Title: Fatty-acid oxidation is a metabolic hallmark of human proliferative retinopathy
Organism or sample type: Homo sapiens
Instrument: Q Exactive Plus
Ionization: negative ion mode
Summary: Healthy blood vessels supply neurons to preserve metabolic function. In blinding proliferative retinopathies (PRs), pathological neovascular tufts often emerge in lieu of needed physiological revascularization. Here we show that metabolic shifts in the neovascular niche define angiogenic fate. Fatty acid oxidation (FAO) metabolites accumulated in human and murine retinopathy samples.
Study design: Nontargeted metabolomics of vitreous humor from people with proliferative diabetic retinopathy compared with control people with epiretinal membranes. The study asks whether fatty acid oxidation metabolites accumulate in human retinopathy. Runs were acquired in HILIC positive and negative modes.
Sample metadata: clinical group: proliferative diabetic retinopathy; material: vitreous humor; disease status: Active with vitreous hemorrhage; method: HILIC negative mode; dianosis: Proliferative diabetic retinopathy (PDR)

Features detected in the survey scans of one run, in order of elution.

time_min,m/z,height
5.06,249.038,2.0e5
5.08,113.024,7.2e5
5.08,179.056,1.7e5
5.09,108.996,1.2e6
5.09,127.001,1.4e6
5.10,76.970,1.1e6
5.11,135.030,7.7e5
5.11,141.012,4.3e5
5.11,287.043,4.2e5
5.12,71.014,2.6e5
5.12,212.089,1.4e5
5.13,188.970,1.5e6
5.13,255.016,4.5e5
5.13,115.004,3.5e5
5.13,246.940,3.4e5
5.13,154.999,1.6e5
5.13,127.001,1.3e6
5.13,76.970,1.2e6
5.13,105.019,4.7e5
5.13,540.318,1.4e5
5.13,476.339,1.4e5
5.14,142.999,6.1e5
5.14,189.969,1.7e5
5.14,178.051,1.3e5
5.14,100.497,1.7e5
5.15,108.996,1.2e6
5.15,141.012,4.2e5
5.15,174.052,5.8e5
5.15,212.065,3.3e5
5.16,71.014,2.0e5
5.16,175.051,1.8e5
5.16,127.001,1.2e6
5.16,156.943,4.5e5
5.18,190.965,3.2e5
5.19,76.970,1.2e6
5.19,175.953,5.9e5
5.19,97.976,3.3e5
5.19,115.004,2.4e5
5.19,108.996,1.3e6
5.19,156.997,9.1e5
5.19,204.971,1.4e5
5.20,119.017,5.0e5
5.20,141.011,4.2e5
5.20,99.971,3.0e5
5.20,78.966,5.0e5
5.20,178.945,4.3e5
5.20,110.992,4.2e5
5.20,167.013,2.8e5
5.20,71.014,1.9e5
5.21,497.276,1.5e5
5.21,127.001,1.1e6
5.21,175.035,1.6e5
5.21,158.993,1.5e5
5.22,129.019,2.8e5
5.22,115.004,2.0e5
5.22,145.014,1.9e5
5.22,100.969,1.9e5
5.23,108.996,1.2e6
5.23,191.020,4.7e5
5.23,167.014,4.1e5
5.23,213.074,2.5e5
5.23,76.970,1.1e6
5.23,159.114,3.9e5
5.23,146.046,3.5e5
5.23,115.820,1.6e5
5.24,175.051,1.6e5
5.24,127.001,1.0e6
5.24,182.032,2.3e5
5.25,167.027,4.1e5
5.25,115.004,1.4e5
5.25,168.019,1.0e6
5.26,357.032,1.9e5
5.26,189.003,7.0e5
5.26,212.065,3.6e5
5.27,249.024,5.6e5
5.27,76.970,1.2e6
5.28,335.050,8.9e5
5.28,124.015,4.0e5
5.28,271.006,3.4e5
5.28,71.014,1.9e5
5.28,154.026,1.4e5
5.28,175.037,1.4e5
5.29,105.019,6.0e5
5.29,108.996,1.3e6
5.30,141.011,3.5e5
5.30,76.970,1.1e6
5.30,105.019,5.9e5
5.31,137.024,2.7e5
5.33,76.970,1.2e6
5.34,99.006,1.7e6
5.34,127.001,9.1e5
5.34,137.024,3.6e5
5.35,108.996,1.3e6
5.35,76.970,1.2e6
5.37,137.024,3.3e5
5.37,175.037,1.4e5
5.37,76.970,1.4e6
5.38,99.006,1.7e6
5.38,108.996,1.5e6
5.38,175.025,1.1e6
5.38,98.972,1.1e6
5.38,141.012,3.1e5
5.38,115.040,2.5e5
5.38,175.035,1.5e5
5.39,113.022,8.4e5
5.40,115.004,1.3e5
5.40,76.970,1.3e6
5.40,108.996,1.3e6
5.40,127.001,9.2e5
5.43,141.012,3.6e5
5.43,175.035,1.8e5
5.44,156.991,1.4e6
5.45,175.051,1.6e5
5.46,127.001,8.7e5
5.46,129.019,1.8e5
5.48,71.014,1.4e5
5.49,105.019,6.6e5
5.49,135.030,5.5e5
5.49,95.980,3.2e5
5.50,141.012,3.3e5
5.50,127.002,7.6e5
5.51,108.996,1.3e6
5.53,212.065,3.6e5
5.53,141.012,3.0e5
5.53,214.079,1.7e5
5.53,175.036,1.6e5
5.54,108.996,1.4e6
5.54,175.025,5.9e5
5.55,127.001,8.2e5
5.56,105.019,6.7e5
5.56,76.970,1.4e6
5.56,96.976,1.4e6
5.56,254.961,4.7e5
5.56,141.011,2.9e5
5.57,175.051,1.8e5
5.58,175.050,1.7e5
5.58,76.970,1.3e6
5.59,127.001,7.6e5
5.61,87.009,1.7e6
5.61,108.996,1.3e6
5.61,105.019,6.5e5
5.62,175.036,1.6e5
5.63,127.001,7.8e5
5.63,76.970,1.3e6
5.63,274.104,3.2e5
5.64,105.019,6.7e5
5.65,87.009,1.6e6
5.66,175.051,1.8e5
5.66,100.934,1.9e5
5.66,253.032,1.6e5
5.67,108.996,1.0e6
5.68,175.036,1.5e5
5.69,108.996,1.3e6
5.69,96.976,1.0e6
5.69,99.006,1.3e6
5.70,519.333,1.5e5
5.70,141.012,2.0e5
5.72,175.036,1.6e5
5.72,108.996,1.1e6
5.73,76.970,1.4e6
5.73,141.011,2.6e5
5.74,127.001,7.6e5
5.74,87.009,1.6e6
5.74,105.019,7.5e5
5.74,129.019,1.9e5
5.74,494.320,1.6e5
5.75,99.006,1.3e6
5.76,71.014,1.4e5
5.76,476.291,1.6e5
5.77,175.036,1.7e5
5.79,141.011,2.5e5
5.80,127.001,6.5e5
5.80,87.009,1.4e6
5.82,119.017,4.6e5
5.82,175.037,1.5e5
5.83,108.996,1.2e6
5.83,116.929,3.4e5
5.83,459.312,2.1e5
5.84,142.020,1.5e6
5.84,141.011,2.6e5
5.84,175.036,1.7e5
5.84,87.009,1.2e6
5.85,105.019,7.1e5
5.85,158.989,1.6e5
5.86,127.001,6.0e5
5.86,175.036,1.6e5
5.87,87.009,1.2e6
5.88,116.929,3.0e5
5.90,105.019,7.0e5
5.90,220.065,2.1e5
5.91,141.012,2.3e5
5.91,129.019,1.5e5
5.92,175.037,1.6e5
5.93,108.996,1.2e6
5.93,141.012,2.2e5
5.94,99.006,1.2e6
5.94,282.065,1.7e5
5.94,142.020,1.3e6
5.96,87.009,9.8e5
5.96,127.001,6.0e5
5.96,172.950,1.4e5
5.96,171.041,2.1e5
5.98,175.050,1.7e5
5.98,105.019,8.4e5
5.98,291.102,2.0e5
5.99,116.929,3.6e5
5.99,334.144,1.4e5
6.01,99.006,1.1e6
6.01,87.009,9.4e5
6.01,212.067,3.2e5
6.01,141.011,2.1e5
6.01,175.036,1.8e5
6.02,142.020,1.3e6
6.03,108.996,1.2e6
6.04,141.012,2.0e5
6.04,155.002,1.7e6
6.04,108.996,1.1e6
6.06,416.270,2.8e5
6.06,119.017,4.5e5
6.07,87.009,8.2e5
6.08,108.996,1.1e6
6.08,90.986,1.9e5
6.08,214.079,1.8e5
6.08,175.037,1.5e5
6.09,99.006,9.4e5
6.09,141.012,1.9e5
6.09,175.035,1.6e5
6.11,87.009,7.2e5
6.11,260.023,5.1e5
6.11,212.089,1.4e5
6.11,108.996,1.3e6
6.11,282.005,1.9e5
6.13,99.006,9.7e5
6.14,108.996,1.0e6
6.15,105.019,7.5e5
6.15,141.012,1.8e5
6.17,239.017,1.4e6
6.17,142.020,1.2e6
6.17,119.017,4.6e5
6.18,108.996,1.1e6
6.18,120.013,3.0e5
6.18,99.006,9.4e5
6.18,175.051,1.7e5
6.18,241.012,1.4e5
6.19,172.950,1.4e5
6.20,175.036,1.6e5
6.22,87.009,6.5e5
6.22,172.951,1.4e5
6.24,175.051,1.7e5
6.25,87.009,5.8e5
6.26,175.035,1.8e5
6.26,172.950,1.7e5
6.26,76.970,1.5e6
6.26,433.297,1.3e6
6.26,467.302,2.5e5
6.26,141.011,1.8e5
6.27,155.002,1.7e6
6.27,87.009,5.8e5
6.27,108.996,1.2e6
6.29,95.980,3.7e5
6.29,155.947,4.0e5
6.30,105.019,7.3e5
6.30,119.017,4.7e5
6.30,135.030,4.5e5
6.32,108.996,9.9e5
6.33,99.006,8.6e5
6.36,172.951,1.4e5
6.37,105.019,6.8e5
6.38,108.996,1.1e6
6.39,130.087,1.6e5
6.39,155.002,1.7e6
6.39,141.012,1.5e5
6.40,172.951,1.6e5
6.40,105.019,7.2e5
6.40,119.017,4.5e5
6.40,175.035,1.7e5
6.42,108.996,1.0e6
6.44,105.019,7.6e5
6.44,172.951,1.7e5
6.45,175.036,1.8e5
6.46,105.019,6.9e5
6.46,599.381,1.6e5
6.47,463.307,1.6e5
6.47,476.339,1.6e5
6.49,108.996,1.3e6
6.49,175.051,2.0e5
6.49,90.986,1.6e5
6.49,141.022,1.6e5
6.50,212.065,3.2e5
6.50,141.011,1.5e5
6.50,434.300,3.1e5
6.50,214.082,1.9e5
6.50,175.036,1.8e5
6.50,172.950,1.7e5
6.50,142.020,9.1e5
6.50,364.239,2.8e5
6.50,450.276,1.4e5
6.51,99.006,8.2e5
6.52,108.996,1.2e6
6.52,155.002,1.7e6
6.53,142.999,1.8e5
6.53,105.019,7.7e5
6.54,108.996,1.2e6
6.54,135.030,3.9e5
6.55,296.038,2.2e5
6.55,175.051,1.7e5
6.55,141.023,1.4e5
6.57,105.019,7.7e5
6.58,140.012,2.0e5
6.60,105.019,7.2e5
6.60,99.006,7.1e5
6.60,115.004,2.0e5
6.61,76.970,1.6e6
6.61,493.318,5.3e5
6.61,119.017,4.7e5
6.63,129.019,1.8e5
6.63,172.964,1.7e5
6.63,116.929,4.9e5
6.64,175.035,2.1e5
6.64,172.951,1.9e5
6.64,141.011,1.4e5
6.64,451.307,1.5e5
6.65,76.970,1.5e6
6.66,105.019,8.0e5
6.67,435.276,1.6e5
6.68,115.004,1.9e5
6.69,89.024,1.8e6
6.69,194.906,4.3e5
6.69,135.030,3.7e5
6.69,71.014,1.5e5
6.71,172.950,2.0e5
6.71,175.036,1.8e5
6.72,99.006,7.1e5
6.74,172.966,2.2e5
6.74,175.051,2.0e5
6.74,105.019,7.0e5
6.74,115.004,2.4e5
6.76,116.929,4.5e5
6.77,199.969,3.3e5
6.78,142.999,1.5e5
6.79,175.037,1.7e5
6.80,76.970,1.4e6
6.80,172.951,1.9e5
6.80,486.316,1.6e5
6.80,115.004,3.1e5
6.82,108.996,1.1e6
6.83,408.284,2.6e5
6.83,175.051,1.6e5
6.83,90.986,1.5e5
6.84,119.017,4.2e5
6.85,108.996,1.0e6
6.85,142.999,1.4e5
6.86,95.980,4.1e5
6.86,258.062,1.7e5
6.87,175.035,1.8e5
6.87,635.360,1.5e5
6.88,115.004,4.2e5
6.89,351.094,1.4e5
6.90,224.023,1.4e5
6.92,108.996,1.0e6
6.92,71.014,2.3e5
6.92,202.072,2.3e5
6.92,327.066,2.1e5
6.92,172.951,1.7e5
6.93,115.004,6.5e5
6.93,198.023,1.7e5
6.94,202.054,1.4e5
6.95,76.970,1.6e6
6.95,108.996,9.7e5
6.96,172.950,2.1e5
6.96,71.014,2.3e5
6.96,248.060,1.8e5
6.96,172.951,2.2e5
6.98,175.035,1.7e5
6.98,108.996,1.0e6
6.99,188.057,5.4e5
6.99,230.067,1.7e5
6.99,207.033,1.7e5
6.99,189.077,2.6e5
7.00,205.072,4.0e5
7.00,143.071,1.9e5
7.00,175.050,1.6e5
7.03,187.061,2.9e5
7.03,172.950,1.9e5
7.03,108.996,1.2e6
7.03,115.004,1.1e6
7.03,172.952,1.6e5
7.04,119.017,4.1e5
7.04,142.021,5.2e5
7.05,243.160,1.8e5
7.05,115.040,1.6e5
7.06,145.051,6.7e5
7.07,173.046,3.7e5
7.07,175.061,3.4e5
7.07,88.040,1.9e5
7.08,115.004,1.1e6
7.08,99.006,5.7e5
7.08,187.098,5.6e5
7.08,162.049,2.9e5
7.08,114.020,1.6e5
